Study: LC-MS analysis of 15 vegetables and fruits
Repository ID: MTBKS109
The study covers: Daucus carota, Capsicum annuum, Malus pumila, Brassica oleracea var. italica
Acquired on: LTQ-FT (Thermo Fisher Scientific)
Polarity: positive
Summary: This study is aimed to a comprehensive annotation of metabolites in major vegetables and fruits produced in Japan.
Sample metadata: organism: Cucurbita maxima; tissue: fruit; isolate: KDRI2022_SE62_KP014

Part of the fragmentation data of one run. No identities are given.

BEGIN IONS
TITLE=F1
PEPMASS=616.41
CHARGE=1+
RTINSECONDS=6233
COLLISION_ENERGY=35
180.97 80
208.12 97
221.22 197
247.13 77
287.02 64
293.13 131
299.33 176
307.31 156
308.37 336
309.38 581
312.54 69
329.11 65
333.30 123
334.74 83
335.50 681
352.32 110
353.17 108
354.40 88
363.09 73
382.91 76
389.14 69
390.52 61
391.36 69
393.85 145
430.14 92
445.48 76
497.51 100
517.67 60
523.71 199
524.42 204
531.25 61
551.35 68
580.42 81
581.33 99
598.28 999
599.30 108
END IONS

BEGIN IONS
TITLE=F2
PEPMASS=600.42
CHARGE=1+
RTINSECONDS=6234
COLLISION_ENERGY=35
172.90 65
209.52 59
221.06 192
222.11 135
237.14 172
238.26 69
248.11 85
274.20 79
275.24 110
287.31 86
298.02 59
299.32 63
300.26 87
325.26 77
352.19 208
353.23 364
377.38 67
392.42 72
393.39 110
419.15 86
421.35 85
442.47 83
455.50 131
471.33 57
479.49 71
508.65 175
509.35 560
520.73 60
521.42 410
543.47 56
545.41 70
555.42 62
565.31 211
568.51 103
583.28 999
586.37 99
END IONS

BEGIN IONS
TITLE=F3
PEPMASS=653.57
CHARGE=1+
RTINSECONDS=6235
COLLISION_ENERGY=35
201.13 204
215.04 234
218.96 141
229.14 158
281.03 193
313.32 196
315.25 171
333.39 395
341.16 138
346.12 155
347.34 264
348.72 175
355.03 291
369.16 283
370.11 204
383.20 945
384.28 752
389.22 158
401.20 367
402.20 465
429.22 143
487.41 170
545.51 197
555.31 146
560.12 180
563.19 150
587.49 389
590.93 148
597.49 383
601.26 155
605.28 999
619.28 306
623.40 414
636.14 207
636.85 253
637.62 344
END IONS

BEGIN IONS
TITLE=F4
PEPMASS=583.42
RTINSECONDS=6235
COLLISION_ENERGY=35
199.09 70
211.22 54
220.26 50
221.12 114
223.16 74
233.21 81
247.21 53
265.18 49
283.02 92
285.15 48
287.05 64
301.28 77
329.30 60
357.30 98
373.94 66
375.37 105
390.62 69
402.80 57
403.46 79
409.35 50
467.10 48
470.70 58
491.40 144
509.32 68
511.44 67
515.32 70
519.26 157
520.55 63
525.33 86
533.25 184
534.34 115
538.25 62
547.27 218
551.17 178
565.20 999
565.95 56
END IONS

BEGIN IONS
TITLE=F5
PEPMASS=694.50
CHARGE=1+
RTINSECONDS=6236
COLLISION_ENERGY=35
607.26 46
645.44 51
663.36 999
END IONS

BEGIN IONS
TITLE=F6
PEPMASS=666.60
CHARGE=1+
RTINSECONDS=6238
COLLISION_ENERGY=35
263.88 143
267.12 139
281.40 157
295.16 300
341.18 323
355.01 338
399.57 147
415.28 216
417.30 213
429.39 220
433.45 231
434.72 148
435.52 144
457.21 143
469.22 193
509.16 195
521.45 162
533.51 166
534.73 142
537.30 543
565.36 225
600.34 590
603.67 164
605.65 176
607.21 344
613.71 209
616.75 213
618.03 610
621.60 208
622.43 627
627.55 140
635.35 285
636.22 175
648.79 180
649.57 999
650.89 142
END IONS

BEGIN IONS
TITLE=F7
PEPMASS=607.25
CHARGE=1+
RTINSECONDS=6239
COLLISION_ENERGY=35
531.26 46
539.32 22
547.28 999
548.27 268
575.31 50
589.19 100
END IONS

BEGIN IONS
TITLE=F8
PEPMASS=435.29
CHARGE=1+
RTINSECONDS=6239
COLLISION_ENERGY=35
129.08 148
167.07 211
181.48 108
188.84 94
212.97 101
215.24 126
221.15 167
227.09 90
229.42 113
233.16 178
264.81 93
277.20 135
285.07 77
287.18 116
297.11 92
305.56 147
312.46 155
323.23 103
325.10 160
329.46 87
335.20 119
337.39 233
341.36 135
349.62 113
352.44 96
358.09 87
361.11 115
365.50 158
367.10 99
375.38 89
377.20 198
385.96 119
389.32 140
399.44 171
417.28 999
422.91 81
END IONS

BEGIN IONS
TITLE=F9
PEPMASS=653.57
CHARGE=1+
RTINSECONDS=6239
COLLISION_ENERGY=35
200.89 149
215.16 151
248.80 155
279.27 271
281.17 334
303.35 252
313.22 156
319.32 203
327.21 153
333.37 142
347.30 206
355.14 384
372.43 192
383.23 999
384.31 359
389.19 357
390.14 206
401.36 359
406.66 184
408.04 140
415.13 206
417.38 245
431.18 157
545.36 227
558.98 188
569.28 184
573.24 284
586.83 170
587.47 187
591.13 246
597.43 198
605.26 470
622.64 370
623.41 475
636.31 688
637.28 310
END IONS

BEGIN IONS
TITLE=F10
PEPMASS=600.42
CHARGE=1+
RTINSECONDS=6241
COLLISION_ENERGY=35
185.11 142
197.11 67
205.01 71
210.18 96
222.19 93
237.89 75
249.23 82
261.42 83
286.15 76
287.20 105
295.01 86
300.35 80
303.18 87
321.29 92
331.38 82
348.07 73
352.36 87
353.26 251
354.21 80
362.10 144
363.40 78
444.34 81
475.44 86
509.28 205
510.44 414
516.93 96
521.40 148
522.40 295
535.18 176
539.18 101
544.73 68
553.28 114
556.36 101
566.41 162
570.77 123
584.45 999
END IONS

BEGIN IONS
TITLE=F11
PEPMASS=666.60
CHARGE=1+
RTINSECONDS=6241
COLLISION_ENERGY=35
232.96 184
281.18 201
296.84 359
326.46 217
331.52 190
335.23 259
348.27 232
365.15 246
371.68 519
399.25 180
463.27 221
475.42 192
479.38 325
484.88 207
487.04 207
502.12 267
507.37 293
535.38 208
539.44 244
542.26 198
547.23 243
561.15 302
562.20 244
579.20 269
600.67 196
603.83 260
617.47 853
618.45 588
630.39 370
631.58 397
633.49 351
635.65 369
636.29 376
648.68 391
649.57 999
650.47 284
END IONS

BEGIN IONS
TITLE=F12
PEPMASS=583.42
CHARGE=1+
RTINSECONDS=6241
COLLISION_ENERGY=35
181.03 60
199.16 63
209.36 65
210.89 65
221.05 62
247.05 77
283.45 84
287.30 80
304.36 66
333.18 57
357.22 99
375.26 181
387.35 69
395.36 71
403.19 147
421.32 83
423.29 92
425.42 69
463.50 57
490.54 58
491.48 223
492.97 72
496.56 64
498.98 72
509.19 78
516.36 104
520.39 85
523.24 70
524.39 66
533.32 114
534.24 64
547.33 159
551.42 112
552.34 139
564.79 96
565.43 999
END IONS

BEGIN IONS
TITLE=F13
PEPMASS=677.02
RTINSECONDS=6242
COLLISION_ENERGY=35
223.01 97
233.14 127
234.90 97
257.37 157
357.39 132
358.38 126
368.41 108
369.45 105
387.34 108
393.14 210
395.25 113
403.57 185
424.49 201
449.35 117
462.50 147
469.18 106
491.36 134
519.42 100
522.35 108
527.58 190
552.68 111
569.64 105
588.21 143
591.08 105
598.51 228
608.85 425
613.85 105
614.62 148
617.77 108
627.13 340
631.74 388
640.40 107
641.06 147
645.24 390
658.24 999
659.45 420
END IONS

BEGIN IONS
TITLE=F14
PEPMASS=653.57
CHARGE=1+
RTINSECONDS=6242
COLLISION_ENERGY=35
187.83 126
201.05 257
215.15 202
229.14 164
233.15 216
249.09 145
281.12 127
313.34 123
332.31 151
333.42 439
347.39 145
349.36 129
355.27 381
369.54 146
371.28 108
373.23 111
383.29 999
384.36 553
389.21 112
401.32 145
402.17 188
444.16 118
517.49 155
524.66 125
559.15 181
563.31 163
569.25 145
575.74 120
576.67 126
587.46 296
605.32 863
619.47 129
622.58 282
623.34 385
636.15 540
637.03 114
END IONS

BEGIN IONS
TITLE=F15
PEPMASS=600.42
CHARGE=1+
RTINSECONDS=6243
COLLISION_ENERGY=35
204.06 142
208.88 103
212.10 109
213.08 112
222.15 165
223.17 160
224.08 108
238.09 151
239.37 126
251.09 130
275.37 97
282.65 123
321.37 160
325.73 111
327.11 108
334.11 113
352.24 161
353.14 139
354.26 278
366.31 237
386.22 114
405.32 117
485.24 98
504.57 107
509.48 146
510.50 268
514.43 99
517.32 200
521.38 298
522.24 541
537.25 104
542.30 160
543.53 118
558.90 121
584.54 999
585.43 158
END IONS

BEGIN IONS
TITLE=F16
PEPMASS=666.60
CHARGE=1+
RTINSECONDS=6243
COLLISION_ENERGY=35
237.08 143
253.36 139
264.32 152
303.30 219
311.52 129
327.43 124
353.46 179
355.17 171
389.22 121
401.22 145
405.27 139
414.25 132
451.31 180
468.26 284
477.56 268
489.53 263
491.25 141
507.35 203
551.41 405
564.84 202
576.33 172
579.33 212
586.73 135
600.25 365
604.27 180
607.60 155
617.61 603
618.32 561
621.42 149
622.48 163
625.54 280
631.90 222
633.00 371
636.37 311
639.31 147
649.50 999
END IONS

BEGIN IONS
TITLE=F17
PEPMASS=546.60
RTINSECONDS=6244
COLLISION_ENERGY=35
294.40 54
295.38 59
296.33 999
297.38 150
347.17 26
479.28 34
500.16 24
528.49 46
529.10 23
546.53 101
END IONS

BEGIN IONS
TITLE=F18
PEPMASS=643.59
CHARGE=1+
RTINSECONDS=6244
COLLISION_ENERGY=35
268.13 60
286.49 54
308.05 102
308.76 80
310.67 47
321.51 58
327.32 74
335.35 999
336.43 945
337.35 437
379.21 97
381.69 85
391.17 65
437.48 61
446.51 52
454.11 89
459.24 74
524.14 51
543.05 112
545.44 48
556.69 85
559.44 88
561.11 106
567.28 51
570.36 53
577.00 174
585.45 49
586.64 55
595.12 436
598.48 185
601.62 93
608.03 48
609.29 51
612.92 121
626.22 176
627.35 215
END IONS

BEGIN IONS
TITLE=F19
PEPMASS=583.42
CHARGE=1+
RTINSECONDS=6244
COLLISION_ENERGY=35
185.27 120
220.94 104
267.15 117
300.88 114
323.04 127
331.43 146
371.24 507
375.56 210
404.62 110
436.93 235
458.45 159
471.46 158
475.25 169
492.28 135
495.42 106
496.40 174
502.22 142
503.12 171
504.64 133
507.33 180
516.34 126
517.25 375
520.15 197
521.39 224
534.40 145
535.35 638
538.57 126
539.42 107
548.65 163
550.53 117
552.38 428
553.39 123
565.44 999
566.43 847
567.36 282
583.65 132
END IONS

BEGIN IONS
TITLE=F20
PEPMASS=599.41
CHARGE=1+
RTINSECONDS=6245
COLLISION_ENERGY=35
197.11 29
203.16 23
207.08 40
209.09 57
221.00 177
223.12 46
233.23 46
235.22 24
237.07 29
247.12 56
259.19 40
273.15 36
281.24 80
287.27 25
289.19 25
299.05 56
313.33 34
359.23 29
364.21 49
365.29 53
373.29 33
377.35 70
387.31 38
391.21 105
415.31 45
419.38 30
431.29 33
441.33 96
443.45 25
489.35 44
493.34 40
507.32 999
525.42 26
543.35 31
563.37 68
581.36 593
END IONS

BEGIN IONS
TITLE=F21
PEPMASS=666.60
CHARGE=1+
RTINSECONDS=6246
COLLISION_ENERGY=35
263.49 58
267.00 85
283.01 72
309.74 72
311.13 83
323.24 106
336.39 73
350.37 118
416.32 98
431.07 50
446.92 80
478.11 62
533.52 74
536.06 53
539.42 53
553.44 70
558.54 51
581.46 77
582.49 96
585.39 92
587.75 52
599.09 223
603.33 344
610.65 74
612.77 68
613.44 60
616.51 263
617.38 999
620.42 130
621.41 66
631.53 114
634.35 292
635.35 375
647.76 121
648.66 555
649.56 174
END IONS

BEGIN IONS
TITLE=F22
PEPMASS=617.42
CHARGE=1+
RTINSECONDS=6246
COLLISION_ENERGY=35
180.97 61
208.99 66
221.23 308
233.14 88
235.11 61
249.13 82
271.18 99
286.24 251
287.04 76
303.11 78
307.31 86
308.31 109
309.36 761
310.50 123
312.20 74
324.16 63
333.28 63
335.32 740
364.36 90
371.14 64
391.38 170
443.19 69
471.46 79
491.93 88
525.41 66
529.21 82
537.38 61
550.29 79
555.55 67
557.33 123
559.46 64
568.41 64
581.49 365
585.10 94
598.51 202
599.37 999
END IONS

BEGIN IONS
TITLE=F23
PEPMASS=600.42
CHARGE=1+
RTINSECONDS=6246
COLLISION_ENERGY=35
213.16 112
218.81 100
220.96 95
249.28 102
257.16 110
286.37 129
291.35 95
295.39 100
306.97 138
317.08 91
323.21 105
326.23 104
352.38 123
353.43 227
354.44 256
402.37 145
426.25 89
429.15 106
444.86 122
483.55 131
503.41 133
508.61 153
510.44 228
520.56 135
521.55 179
522.30 448
535.36 179
541.40 95
542.21 95
543.35 114
553.33 156
558.33 146
566.60 136
569.61 175
584.30 999
585.53 302
END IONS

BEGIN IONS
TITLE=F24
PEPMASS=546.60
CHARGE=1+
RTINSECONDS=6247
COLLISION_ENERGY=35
294.34 68
296.28 999
297.35 222
479.38 37
497.07 49
515.05 21
528.24 59
529.04 39
546.62 156
END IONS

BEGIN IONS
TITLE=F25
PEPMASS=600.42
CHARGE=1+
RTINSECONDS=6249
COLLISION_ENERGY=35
207.15 137
209.17 112
221.07 546
222.19 117
233.02 167
235.15 102
237.22 247
247.30 143
273.16 94
274.16 135
275.13 111
285.18 93
287.23 94
299.31 185
311.20 114
313.26 134
325.33 230
352.35 578
363.91 111
365.21 158
377.21 185
378.33 117
391.12 188
392.28 145
419.29 110
489.28 115
490.42 102
507.34 999
508.46 791
520.40 744
564.36 106
567.27 98
581.43 847
582.40 996
583.26 117
585.48 125
END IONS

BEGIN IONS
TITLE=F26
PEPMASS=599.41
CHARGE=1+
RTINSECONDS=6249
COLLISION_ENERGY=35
197.12 56
203.00 51
207.13 42
209.14 67
221.09 288
223.21 46
225.18 42
233.06 64
235.10 47
247.05 42
249.08 43
259.19 36
273.14 56
281.25 94
287.21 51
299.33 61
305.09 37
311.20 55
313.15 40
364.32 40
365.31 61
371.18 43
373.39 59
377.29 85
387.12 53
391.16 128
401.25 40
413.24 60
415.29 38
419.42 73
431.27 47
441.22 73
489.34 68
507.32 999
563.49 180
581.34 712
END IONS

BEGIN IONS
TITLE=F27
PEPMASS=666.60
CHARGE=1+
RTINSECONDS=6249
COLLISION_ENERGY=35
213.21 109
238.31 148
283.27 171
293.31 100
309.26 291
311.32 88
313.40 91
325.77 87
387.22 122
406.44 95
407.62 104
410.51 102
415.31 195
425.36 97
497.33 89
499.00 105
506.33 177
533.59 114
536.31 152
559.35 115
565.06 128
567.55 90
575.10 97
585.29 122
589.34 107
599.44 420
603.41 347
610.71 94
617.39 999
620.22 110
622.76 96
630.41 155
633.42 210
634.25 330
635.33 462
648.98 434
END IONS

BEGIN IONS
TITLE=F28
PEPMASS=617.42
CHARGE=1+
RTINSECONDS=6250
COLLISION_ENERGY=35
192.94 51
195.06 44
220.58 72
221.32 111
234.18 80
247.05 83
286.21 156
287.21 79
291.21 65
299.23 61
307.37 127
309.38 690
310.40 228
313.37 43
321.17 58
335.40 864
337.38 54
377.43 192
391.33 151
403.49 59
417.06 89
427.33 53
510.28 70
517.39 60
524.68 62
525.63 129
527.46 67
529.55 62
537.46 51
557.69 105
559.47 63
573.46 56
575.88 103
581.42 196
599.37 999
600.26 64
END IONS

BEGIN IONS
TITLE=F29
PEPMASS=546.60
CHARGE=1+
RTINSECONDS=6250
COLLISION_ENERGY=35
294.48 70
295.40 25
296.32 999
297.44 238
432.24 22
461.17 25
479.14 33
496.86 42
500.41 32
528.17 53
529.44 45
546.84 173
END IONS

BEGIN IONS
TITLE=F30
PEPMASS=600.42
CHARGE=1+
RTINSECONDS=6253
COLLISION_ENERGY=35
181.00 67
197.05 63
207.08 70
209.10 90
221.07 286
222.14 101
236.74 63
237.37 76
274.23 75
282.17 88
285.61 69
286.28 120
299.23 81
311.27 75
313.21 64
325.23 127
351.68 94
352.38 273
365.23 80
374.33 63
377.23 102
378.15 64
391.35 78
392.20 110
419.33 69
432.52 83
507.32 264
508.35 525
520.42 410
544.55 66
564.46 123
567.48 79
581.40 254
582.34 999
583.29 74
585.28 87
END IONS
